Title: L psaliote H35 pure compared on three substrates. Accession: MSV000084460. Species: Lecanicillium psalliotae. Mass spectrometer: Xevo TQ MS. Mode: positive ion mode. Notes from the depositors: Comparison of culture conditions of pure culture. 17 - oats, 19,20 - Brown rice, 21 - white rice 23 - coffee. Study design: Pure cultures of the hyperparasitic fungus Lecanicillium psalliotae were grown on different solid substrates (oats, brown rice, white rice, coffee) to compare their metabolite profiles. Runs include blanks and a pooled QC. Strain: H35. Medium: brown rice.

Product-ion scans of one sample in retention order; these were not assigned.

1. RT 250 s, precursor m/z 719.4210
m/e = 170.0398 214.0290 271.0566 284.1599 372.1591 373.1590 433.0866 490.1411 590.1554 604.1850
Int. = 0.12 0.08 0.05 0.05 1.00 0.15 0.07 0.05 0.05 0.23

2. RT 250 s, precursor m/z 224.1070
m/e = 162.1290 164.1448 167.0624 178.1245 180.1394 185.0665 185.0785 197.1037 206.1206 208.1332
Int. = 0.46 0.53 0.99 1.00 0.54 0.33 0.49 0.33 0.71 0.77

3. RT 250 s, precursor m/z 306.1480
m/e = 147.0806 161.0960 173.1374 196.1350 210.0709 224.1685 263.0854 264.2299 288.1836 292.2220
Int. = 0.53 0.68 0.55 0.62 0.59 0.64 0.58 0.97 0.57 1.00

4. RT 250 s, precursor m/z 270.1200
m/e = 166.0740 171.0843 182.1539 243.0590 252.1054 252.1592 252.2324 253.0524 253.2309 254.1293
Int. = 0.14 0.14 0.20 0.19 0.15 0.21 1.00 0.14 0.16 0.13

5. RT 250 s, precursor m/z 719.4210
m/e = 271.0534 288.1227 372.1584 373.1595 421.1413 565.2350 604.1757 605.1861 638.2610 684.2604
Int. = 0.18 0.20 1.00 0.36 0.19 0.17 0.26 0.20 0.24 0.28

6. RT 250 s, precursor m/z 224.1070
m/e = 149.0159 185.1047 197.0560 197.1078 198.1128 199.1234 207.0277 208.0233 209.0215 211.1215
Int. = 0.25 0.19 0.18 1.00 0.30 0.84 0.23 0.18 0.21 0.28

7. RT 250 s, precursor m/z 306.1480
m/e = 152.1439 161.0942 246.2196 262.1786 263.0806 266.2446 287.2036 290.2055 290.2497 292.2245
Int. = 0.60 0.63 0.47 0.48 0.71 1.00 0.65 0.57 0.95 0.92

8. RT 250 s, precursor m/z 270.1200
m/e = 159.1161 181.1059 197.1076 217.1240 225.1362 241.1488 252.2316 253.1356 253.2426 254.1351
Int. = 0.16 0.14 0.20 0.23 0.19 0.14 1.00 0.60 0.22 0.30

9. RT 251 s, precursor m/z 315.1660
m/e = 200.1298 213.1378 227.1544 241.1701 242.1773 243.1802 259.1442 260.1464 300.1832 301.1854
Int. = 0.21 0.08 0.32 0.16 0.62 0.09 1.00 0.18 0.90 0.19

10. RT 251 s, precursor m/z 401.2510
m/e = 294.2429 312.2531 336.2537 337.2565 340.2487 354.2642 355.2674 358.2584 382.2595 383.2624
Int. = 0.15 0.10 0.57 0.16 0.09 1.00 0.29 0.15 0.26 0.09

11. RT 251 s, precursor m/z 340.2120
m/e = 264.2343 276.2317 278.2453 282.2419 294.2425 295.2480 304.2276 322.2364 323.2368 324.2537
Int. = 0.09 0.30 0.10 0.17 1.00 0.22 0.11 0.39 0.09 0.22

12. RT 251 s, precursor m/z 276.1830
m/e = 150.1288 192.1361 201.0451 258.2207
Int. = 0.36 0.34 0.44 1.00

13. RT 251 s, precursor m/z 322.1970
m/e = 234.1130 264.2305 276.2307 278.2475 279.2482 282.2426 294.2435 304.1536 304.2265 306.2428
Int. = 0.24 0.18 0.76 0.62 0.16 0.26 0.17 0.17 1.00 0.34

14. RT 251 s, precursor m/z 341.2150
m/e = 276.2318 278.2479 282.2424 294.2432 295.2471 296.2577 300.2542 322.2382 323.2373 324.2523
Int. = 0.38 0.16 0.31 1.00 0.31 0.21 0.14 0.48 0.12 0.35

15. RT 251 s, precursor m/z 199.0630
m/e = 128.0650 158.0942 171.0877 172.1031 180.0661 183.0974 184.0938 185.1052 197.0637 197.1072
Int. = 0.16 0.18 0.16 0.25 0.32 0.17 0.35 0.63 0.15 1.00

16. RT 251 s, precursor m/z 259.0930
m/e = 187.1263 199.1230 200.1303 201.1328 213.1367 215.1523 226.1108 242.0459 244.1160 245.1235
Int. = 0.07 0.14 1.00 0.12 0.07 0.15 0.34 0.07 0.24 0.08

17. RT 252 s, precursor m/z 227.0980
m/e = 162.1193 187.0524 197.1048 198.1104 199.0768 199.1232 200.1190 211.0462 212.1304 213.0929
Int. = 0.45 0.66 0.47 0.86 0.44 1.00 0.36 0.35 0.59 0.36

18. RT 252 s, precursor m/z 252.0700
m/e = 135.0341 136.0413 150.0899 166.0845 234.1122 235.1155
Int. = 0.03 0.02 0.10 0.04 1.00 0.16

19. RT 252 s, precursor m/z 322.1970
m/e = 147.1199 234.1130 251.1380 276.2320 278.2469 304.1570 304.2265 305.1581 306.2450 322.1950
Int. = 0.18 0.17 0.19 0.59 0.80 0.80 1.00 0.29 0.39 0.16

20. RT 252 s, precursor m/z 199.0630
m/e = 143.0805 147.0828 156.0901 157.1026 170.1438 171.0466 171.0783 171.0969 180.0671 197.1056
Int. = 1.00 0.28 0.22 0.42 0.29 0.35 0.26 0.22 0.91 0.39

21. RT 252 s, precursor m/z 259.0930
m/e = 163.0377 200.1310 205.0645 219.0274 230.0755 231.0659 241.0503 242.0987 243.1209 259.0942
Int. = 0.26 0.71 0.25 0.50 0.32 0.26 0.32 0.50 0.26 1.00

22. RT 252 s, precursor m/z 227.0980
m/e = 180.0074 186.0650 188.0648 198.0844 199.1316 208.0074 209.0139 211.0497 213.0536 227.0976
Int. = 0.23 0.27 0.21 0.23 0.25 1.00 0.25 0.54 0.23 0.87

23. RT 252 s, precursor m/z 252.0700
m/e = 150.0913 166.0871 195.0573 206.0799 226.0826 234.0719 234.1116 235.0246 235.1144 252.0666
Int. = 0.26 0.16 0.03 0.04 0.04 0.04 1.00 0.12 0.18 0.08

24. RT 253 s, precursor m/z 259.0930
m/e = 203.0647 204.0674 219.0285 231.0670 241.0519 242.0914 242.1142 244.0978 244.1183 259.0964
Int. = 0.24 0.25 0.79 0.23 0.43 0.28 0.24 0.20 0.28 1.00

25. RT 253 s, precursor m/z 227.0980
m/e = 152.0164 155.0574 180.0108 181.0130 188.0541 193.0212 208.0065 209.0065 211.0492 213.0521
Int. = 0.13 0.11 0.23 0.12 0.17 0.16 1.00 0.22 0.47 0.12

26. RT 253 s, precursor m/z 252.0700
m/e = 150.0928 151.0957 198.0926 211.0446 225.0904 226.0827 234.0715 234.1109 235.0231 235.1180
Int. = 0.23 0.08 0.09 0.11 0.13 0.07 0.13 1.00 0.36 0.13

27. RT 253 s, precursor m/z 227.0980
m/e = 180.0142 188.0675 193.0131 193.0242 201.0561 208.0065 209.0050 211.0272 211.0515 213.0569
Int. = 0.21 0.12 0.27 0.29 0.13 1.00 0.12 0.17 0.21 0.15

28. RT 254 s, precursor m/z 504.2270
m/e = 345.1324 347.1500 372.1158 373.1285 374.1330 408.2821 471.1839 472.1972 473.1971 504.2225
Int. = 0.10 0.55 0.10 0.73 0.16 0.09 0.14 1.00 0.33 0.43

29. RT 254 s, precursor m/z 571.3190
m/e = 353.1090 412.2121 440.2025 485.2266 485.2466 486.2277 552.1898 553.2495 553.2877 554.2965
Int. = 0.30 0.38 0.45 1.00 0.29 0.41 0.30 0.32 0.75 0.36

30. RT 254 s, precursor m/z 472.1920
m/e = 337.0873 346.1360 355.0960 373.1287 374.1266 407.1783 454.2048 455.1923 455.2122 472.1985
Int. = 0.16 0.14 0.34 0.56 0.15 0.19 0.53 0.16 0.16 1.00

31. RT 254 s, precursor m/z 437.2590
m/e = 190.1195 274.1410 284.1287 298.1999 302.1398 320.1493 338.2316 339.2357 378.2592 437.2643
Int. = 0.17 0.33 0.19 0.26 0.38 1.00 0.78 0.21 0.39 0.61

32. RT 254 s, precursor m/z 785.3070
m/e = 180.0655 184.0724 262.1078 288.1224 423.0726 561.1355 589.1289 615.1137 740.2006 768.1915
Int. = 0.69 1.00 0.35 0.83 0.60 0.29 0.82 0.35 0.38 0.29

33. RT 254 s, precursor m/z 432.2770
m/e = 312.2516 336.2543 350.2651 354.2650 355.2689 368.2776 372.2746 396.2755 414.2856 415.2869
Int. = 0.10 0.36 0.16 0.35 0.10 0.17 0.29 0.25 1.00 0.37

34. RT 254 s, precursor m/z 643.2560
m/e = 353.1053 422.0908 461.2282 479.2402 487.1698 543.1147 553.1700 593.2710 627.2552 643.2531
Int. = 0.93 0.74 0.84 0.75 0.74 0.88 0.81 0.79 0.73 1.00

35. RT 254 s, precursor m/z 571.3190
m/e = 349.1776 353.0940 381.0974 453.2061 454.2219 471.2142 472.2166 485.2259 553.2846 554.2900
Int. = 0.16 0.21 0.14 0.22 0.34 1.00 0.22 0.29 0.36 0.19

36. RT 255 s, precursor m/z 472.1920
m/e = 260.0775 280.0925 346.1242 355.0942 429.1262 454.1917 455.2068 456.2035 457.3047 472.1945
Int. = 0.21 0.37 0.52 0.42 0.70 0.36 0.26 0.25 1.00 0.80

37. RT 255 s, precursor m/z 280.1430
m/e = 135.0449 162.1297 190.1225 190.1578 192.1382 193.0864 201.0453 222.1499 238.1806 262.1793
Int. = 0.70 0.49 0.41 0.39 0.55 0.50 1.00 0.58 0.31 0.96

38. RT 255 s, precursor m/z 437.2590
m/e = 320.1463 363.0874 364.0970 373.0762 374.0830 378.2560 405.0881 406.1017 421.2641 437.2604
Int. = 0.47 0.51 0.27 1.00 0.40 0.50 0.37 0.37 0.26 0.85

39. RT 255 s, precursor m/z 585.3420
m/e = 154.0855 172.0939 404.1555 415.1012 426.2284 440.2068 485.2260 553.2894 567.2673 571.2504
Int. = 0.27 0.28 0.29 0.31 0.23 0.50 1.00 0.63 0.24 0.28

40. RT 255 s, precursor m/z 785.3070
m/e = 180.0658 184.0725 262.1037 288.1225 423.0744 461.0880 561.1425 587.1161 589.1346 615.1148
Int. = 0.39 1.00 0.41 0.68 0.38 0.38 0.41 0.34 0.45 0.41

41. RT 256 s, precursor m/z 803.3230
m/e = 154.0854 180.0663 288.1227 395.0760 397.0896 423.0764 561.1375 587.1236 589.1389 786.2248
Int. = 0.98 0.91 1.00 0.63 0.75 0.88 0.73 0.63 0.78 0.75

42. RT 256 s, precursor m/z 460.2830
m/e = 336.2538 338.2693 354.2640 378.2642 382.2593 400.2699 401.2733 414.2849 442.2802 443.2835
Int. = 0.19 0.15 0.26 0.11 0.20 0.61 0.15 0.13 1.00 0.26

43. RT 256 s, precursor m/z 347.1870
m/e = 211.1476 212.1500 244.1398 262.1474 311.1993 321.0905 329.2106 331.0735 331.1354 347.1907
Int. = 0.83 0.32 0.32 0.33 0.76 0.34 0.68 0.60 0.34 1.00

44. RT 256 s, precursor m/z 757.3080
m/e = 109.0672 184.0732 223.0780 274.1065 288.1189 321.1144 461.0890 560.1479 561.1423 587.1268
Int. = 0.30 0.95 0.29 0.26 1.00 0.27 0.34 0.27 0.37 0.33

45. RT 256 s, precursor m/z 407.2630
m/e = 111.0550 206.1210 229.0844 340.0802 366.1037 376.1712 377.1804 378.1867 383.1154 389.2797
Int. = 0.87 0.23 0.53 0.38 0.25 1.00 0.25 0.49 0.27 0.38

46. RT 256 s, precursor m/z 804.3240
m/e = 154.0860 180.0641 288.1233 367.0833 397.0935 439.0899 500.1756 589.1265 668.1793 786.2069
Int. = 0.74 0.57 0.59 0.50 0.87 0.57 0.54 0.51 0.67 1.00

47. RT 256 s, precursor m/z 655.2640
m/e = 135.0404 213.0919 233.1313 298.1975 347.1246 404.1209 437.1212 525.1053 575.1711 655.2666
Int. = 0.37 0.45 0.55 0.64 0.38 0.35 0.57 0.37 0.37 1.00

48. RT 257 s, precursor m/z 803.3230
m/e = 180.0665 288.1215 397.0889 423.0679 435.0782 562.1437 571.1177 615.1091 629.1270 786.2299
Int. = 0.83 0.76 1.00 0.72 0.48 0.53 0.40 0.43 0.50 0.46

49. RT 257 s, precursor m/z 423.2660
m/e = 309.1754 318.2417 336.2537 337.2541 364.2450 378.2616 382.2601 407.2868 408.1406 408.2837
Int. = 0.30 0.21 1.00 0.29 0.52 0.73 0.80 0.50 0.23 0.28

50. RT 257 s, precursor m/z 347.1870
m/e = 250.1076 257.0824 293.0814 309.0769 321.0756 323.0852 329.0676 330.1688 331.0759 331.1041
Int. = 0.16 0.15 0.25 0.32 1.00 0.27 0.19 0.59 0.31 0.20

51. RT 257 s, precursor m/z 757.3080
m/e = 135.0452 154.0875 180.0648 184.0733 257.1931 262.1102 288.1220 418.2815 577.0832 741.4146
Int. = 0.20 0.20 0.22 1.00 0.18 0.19 0.60 0.21 0.23 0.25

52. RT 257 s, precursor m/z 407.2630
m/e = 111.0541 224.1236 340.0782 368.0723 376.1740 377.1707 378.1888 390.1972 391.0833 391.2397
Int. = 0.24 0.23 0.12 0.24 0.61 0.13 1.00 0.14 0.12 0.17

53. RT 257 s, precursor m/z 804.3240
m/e = 109.0644 395.0798 397.0867 504.1021 541.0983 632.1393 649.2200 666.1874 740.1979 786.2310
Int. = 0.66 0.66 0.86 0.68 1.00 0.77 0.66 0.79 0.73 0.69

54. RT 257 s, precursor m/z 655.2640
m/e = 109.0646 135.0441 206.0414 235.0921 257.1253 289.0727 426.1373 525.2814 637.3119 638.1816
Int. = 0.63 0.80 0.67 0.62 0.55 1.00 0.72 0.81 0.81 0.55

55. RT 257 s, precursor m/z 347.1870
m/e = 211.1072 295.0968 320.0945 321.0777 322.0817 323.0912 330.0646 330.1707 331.0804 332.0968
Int. = 0.19 0.21 0.43 1.00 0.26 0.33 0.18 0.70 0.48 0.19

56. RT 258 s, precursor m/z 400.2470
m/e = 276.2327 294.2426 312.2516 318.2430 336.2538 340.2504 354.2637 364.2470 382.2585 383.2606
Int. = 0.28 0.50 0.25 0.37 0.37 0.17 0.21 0.26 1.00 0.24

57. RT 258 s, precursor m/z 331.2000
m/e = 160.0992 200.1317 230.1815 231.1818 260.1473 271.2162 272.2134 272.2269 294.2368 313.2245
Int. = 0.06 0.08 0.12 0.11 0.12 1.00 0.10 0.07 0.05 0.05

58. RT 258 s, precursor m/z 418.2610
m/e = 294.2431 312.2509 340.2477 354.2629 358.2588 372.2738 382.2591 400.2685 401.0876 401.2733
Int. = 0.38 0.35 0.29 0.34 0.43 0.24 0.47 1.00 0.25 0.24

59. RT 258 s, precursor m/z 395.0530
m/e = 236.0914 297.0737 323.0534 324.0613 325.0695 339.0833 340.1897 351.0873 367.0813 368.0851
Int. = 0.22 0.20 0.12 0.31 0.18 0.16 0.13 0.20 1.00 0.28

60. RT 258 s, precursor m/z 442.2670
m/e = 203.0699 336.2525 350.0646 354.2621 378.2641 380.2763 382.2578 400.2668 424.2683 426.1640
Int. = 0.25 0.72 0.25 0.32 0.87 0.27 0.62 1.00 0.27 0.25

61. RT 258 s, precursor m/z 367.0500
m/e = 269.0779 295.0583 296.0687 297.0734 321.0754 322.1027 323.0894 324.0602 339.0856 351.0827
Int. = 0.51 0.64 0.77 1.00 0.50 0.38 0.43 0.75 0.55 0.73

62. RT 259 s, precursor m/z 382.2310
m/e = 276.2252 294.2440 318.2422 320.2606 322.2368 329.0662 336.2545 341.1001 366.1328 367.1066
Int. = 0.31 0.45 1.00 0.40 0.31 0.39 0.34 0.36 0.34 0.34

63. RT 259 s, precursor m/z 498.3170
m/e = 86.0951 199.1764 208.1339 293.1730 294.1807 414.1564 457.1740 479.2715 482.1796 498.3199
Int. = 0.19 0.15 0.23 1.00 0.16 0.16 0.31 0.15 0.18 0.19

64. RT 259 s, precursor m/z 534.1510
m/e = 142.1231 212.1209 212.1316 281.0732 316.1705 317.1754 367.0732 453.3023 471.3074 517.3108
Int. = 1.00 0.18 0.26 0.22 0.35 0.27 0.22 0.24 0.26 0.52

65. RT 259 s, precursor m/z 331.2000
m/e = 224.1638 250.0200 266.1732 270.1656 271.2163 288.1807 312.1864 316.0274 316.1543 317.1548
Int. = 0.28 0.13 0.26 0.23 0.36 0.30 0.11 1.00 0.59 0.12

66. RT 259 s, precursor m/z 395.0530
m/e = 236.0899 250.1066 265.1664 296.1106 297.0767 340.1899 349.1754 367.0807 369.0976 376.2320
Int. = 0.92 0.58 0.45 0.68 0.52 0.48 0.69 1.00 0.50 0.57

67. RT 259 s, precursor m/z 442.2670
m/e = 212.0764 275.0646 336.2534 359.1098 378.2642 382.2611 400.2677 415.1340 424.2722 425.1216
Int. = 0.36 0.43 0.64 0.36 1.00 0.61 0.89 0.90 0.44 0.47

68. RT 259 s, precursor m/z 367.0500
m/e = 297.0717 320.1039 321.0738 322.1076 323.0892 324.0666 339.0870 341.1199 349.0736 351.0934
Int. = 0.40 1.00 0.50 0.44 0.61 0.49 0.35 0.33 0.32 0.63

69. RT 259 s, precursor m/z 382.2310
m/e = 276.2327 304.2284 318.2414 322.2386 329.0637 336.2469 340.0858 340.2504 341.0877 364.2475
Int. = 0.64 0.27 0.94 0.56 1.00 0.35 0.60 0.29 0.36 0.74

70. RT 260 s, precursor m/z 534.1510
m/e = 120.0827 142.1224 200.1064 307.1941 436.0678 486.0959 516.3325 517.3137 519.2300 534.1445
Int. = 0.56 1.00 0.57 0.62 0.55 0.44 0.65 0.81 0.48 0.57

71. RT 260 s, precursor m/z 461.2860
m/e = 336.2535 338.2686 354.2637 364.2491 378.2641 382.2592 400.2702 414.2852 442.2803 443.2838
Int. = 0.26 0.18 0.36 0.15 0.15 0.32 0.42 0.18 1.00 0.33

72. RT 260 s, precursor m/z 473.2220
m/e = 319.1311 352.1552 387.1557 388.1571 397.1794 415.1859 428.2058 429.1305 429.2096 473.2285
Int. = 0.02 0.02 0.15 0.04 0.02 0.04 0.31 0.02 0.09 1.00

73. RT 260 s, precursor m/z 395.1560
m/e = 236.0933 296.1108 306.2395 336.2544 337.2573 338.2681 349.1761 354.2635 366.2633 378.2634
Int. = 0.39 0.34 0.23 1.00 0.21 0.47 0.20 0.53 0.48 0.35

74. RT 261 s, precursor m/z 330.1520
m/e = 182.9959 252.0830 258.1340 270.0960 271.2137 275.0941 294.2448 312.0287 312.2526 316.0322
Int. = 0.50 0.38 0.59 0.40 0.36 0.34 0.61 0.42 0.45 1.00

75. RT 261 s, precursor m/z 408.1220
m/e = 111.0539 251.0818 293.1373 298.0301 319.0834 340.0808 341.0847 352.1017 352.1201 392.2404
Int. = 0.55 0.27 0.27 0.17 0.14 1.00 0.26 0.13 0.27 0.18

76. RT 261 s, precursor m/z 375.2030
m/e = 276.2321 294.2433 305.0730 318.2403 323.0901 336.2520 340.2510 351.0853 356.2226 357.1779
Int. = 0.29 0.19 0.14 0.69 0.12 1.00 0.11 0.11 0.11 0.24

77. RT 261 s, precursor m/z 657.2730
m/e = 154.0847 336.0867 365.0878 394.0881 422.0854 423.0847 575.1620 593.1752 594.1784 625.2018
Int. = 0.28 0.23 0.22 0.27 1.00 0.27 0.22 0.82 0.39 0.50

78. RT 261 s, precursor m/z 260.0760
m/e = 140.0707 203.0687 225.0873 232.0912 232.1348 241.1037 242.0433 242.1033 243.0299 243.0599
Int. = 0.78 0.27 0.55 0.30 0.28 1.00 0.39 0.37 0.41 0.36

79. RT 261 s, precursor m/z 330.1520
m/e = 224.1629 252.0826 273.1092 288.1804 289.0922 294.2451 302.1160 305.0818 315.0808 316.0305
Int. = 0.40 1.00 0.38 0.59 0.36 0.58 0.36 0.55 0.49 0.96

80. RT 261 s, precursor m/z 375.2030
m/e = 305.0730 312.2532 318.2443 323.0933 333.0721 336.2531 351.0875 357.1783 358.2601 361.0660
Int. = 0.48 0.38 0.76 0.59 0.38 1.00 0.58 0.50 0.38 0.88

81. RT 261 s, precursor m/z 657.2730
m/e = 154.0869 351.0725 394.0867 422.0848 445.1943 525.2807 541.2529 593.1767 594.1807 625.2061
Int. = 0.35 0.20 0.23 1.00 0.35 0.32 0.20 0.87 0.35 0.63

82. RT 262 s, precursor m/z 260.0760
m/e = 140.0704 154.0861 203.0683 204.0654 217.1046 221.0884 231.0630 241.0912 242.1128 245.0472
Int. = 0.47 0.53 1.00 0.50 0.59 0.47 0.49 0.64 0.71 0.51

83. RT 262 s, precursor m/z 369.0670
m/e = 147.0803 175.0752 229.0870 267.1005 295.0953 313.1078 323.0923 341.1015 342.1058 351.0863
Int. = 0.18 0.32 0.26 0.18 0.38 0.49 0.52 1.00 0.25 0.33

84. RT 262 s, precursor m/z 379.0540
m/e = 277.0878 295.0936 305.0797 318.2411 323.0897 333.0755 336.2527 351.0851 361.0697 364.2478
Int. = 0.53 0.53 0.98 0.64 0.86 0.66 0.95 1.00 0.53 0.62

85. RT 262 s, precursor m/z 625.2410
m/e = 336.0959 352.1161 394.0954 411.1114 422.0894 489.1454 517.1600 561.1534 593.1791 594.1765
Int. = 0.20 0.25 0.56 0.26 1.00 0.25 0.22 0.27 1.00 0.47

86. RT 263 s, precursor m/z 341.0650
m/e = 201.0892 229.0850 276.2300 294.2416 295.0949 295.2468 313.1065 314.1070 323.0898 324.0960
Int. = 0.38 0.42 0.31 0.83 0.47 0.24 1.00 0.22 0.60 0.23

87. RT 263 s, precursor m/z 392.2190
m/e = 229.0910 279.1590 292.1567 348.1291 349.2364 355.1607 367.0812 374.2331 375.2288 376.2408
Int. = 0.36 0.41 0.44 0.37 0.61 0.96 1.00 0.70 0.51 0.55

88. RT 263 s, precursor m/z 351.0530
m/e = 294.2428 295.0958 305.0787 309.0726 312.2549 323.0890 333.0751 334.0775 336.0609 336.2518
Int. = 0.30 0.17 0.18 0.16 0.14 0.50 0.37 0.18 0.15 1.00

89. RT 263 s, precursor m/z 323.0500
m/e = 211.0752 239.0689 267.1013 276.2308 277.0821 278.2432 295.0943 297.1027 305.0767 307.0938
Int. = 0.23 0.44 0.27 0.27 0.48 0.23 1.00 0.18 0.61 0.27

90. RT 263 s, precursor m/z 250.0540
m/e = 119.0487 160.0748 188.0701 232.0967 233.0997 235.0230
Int. = 0.02 0.02 0.05 1.00 0.14 0.05

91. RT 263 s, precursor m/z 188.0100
m/e = 116.0538 129.0575 145.0450 145.0659 146.0571 151.0536 160.0764 162.0493 172.0388 186.0545
Int. = 0.09 0.10 0.12 0.08 0.09 0.25 1.00 0.12 0.43 0.11

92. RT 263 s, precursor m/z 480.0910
m/e = 330.0777 372.0861 390.0999 400.0824 418.0922 419.0989 432.1077 450.1154 452.0954 480.0936
Int. = 0.18 0.24 0.18 0.28 1.00 0.25 0.21 0.31 0.17 0.19

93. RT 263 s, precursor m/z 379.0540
m/e = 305.0781 318.2404 323.0877 336.2488 351.0790 352.0939 352.1173 361.0752 361.1703 364.2473
Int. = 0.94 1.00 0.55 0.89 0.60 0.57 0.87 0.62 0.56 0.68

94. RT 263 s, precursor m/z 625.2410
m/e = 178.1229 351.0732 422.0850 459.2267 493.2550 494.2508 495.2368 608.3395 609.2238 609.3254
Int. = 0.18 0.20 0.38 0.20 1.00 0.58 0.28 0.34 0.19 0.26

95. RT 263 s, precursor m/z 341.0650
m/e = 276.2326 277.2358 278.2474 294.2430 295.2457 313.1034 322.2382 323.0931 325.0689 341.0677
Int. = 0.49 0.12 0.11 1.00 0.23 0.23 0.18 0.15 0.25 0.12

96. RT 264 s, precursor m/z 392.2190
m/e = 265.0904 349.2283 362.1597 367.0748 367.0918 374.1969 374.2367 376.1663 376.2480 377.0653
Int. = 0.89 1.00 0.66 0.95 0.67 0.89 0.74 0.65 0.83 0.70

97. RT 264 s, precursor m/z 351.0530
m/e = 232.0580 276.2320 288.0463 294.2425 309.0755 312.2542 323.0808 323.0969 333.0753 336.2496
Int. = 0.39 0.33 0.69 0.53 0.41 0.35 0.45 0.48 0.59 1.00

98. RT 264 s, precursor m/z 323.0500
m/e = 239.0682 276.2325 277.0829 278.2469 279.2535 280.0931 280.2625 295.0976 304.2265 309.0739
Int. = 0.29 0.42 0.33 0.97 0.34 0.34 1.00 0.50 0.34 0.53

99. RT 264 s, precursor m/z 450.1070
m/e = 330.0751 372.0865 373.0902 390.0983 393.0599 400.0808 401.0816 418.0906 432.1061 435.1924
Int. = 0.52 1.00 0.37 0.32 0.47 0.63 0.27 0.36 0.39 0.24

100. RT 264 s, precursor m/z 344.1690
m/e = 192.0648 238.1797 256.1890 280.1893 284.1855 302.1949 325.0719 326.1938 328.0809 329.0642
Int. = 1.00 0.51 0.38 0.48 0.27 0.41 0.18 0.21 0.21 0.58
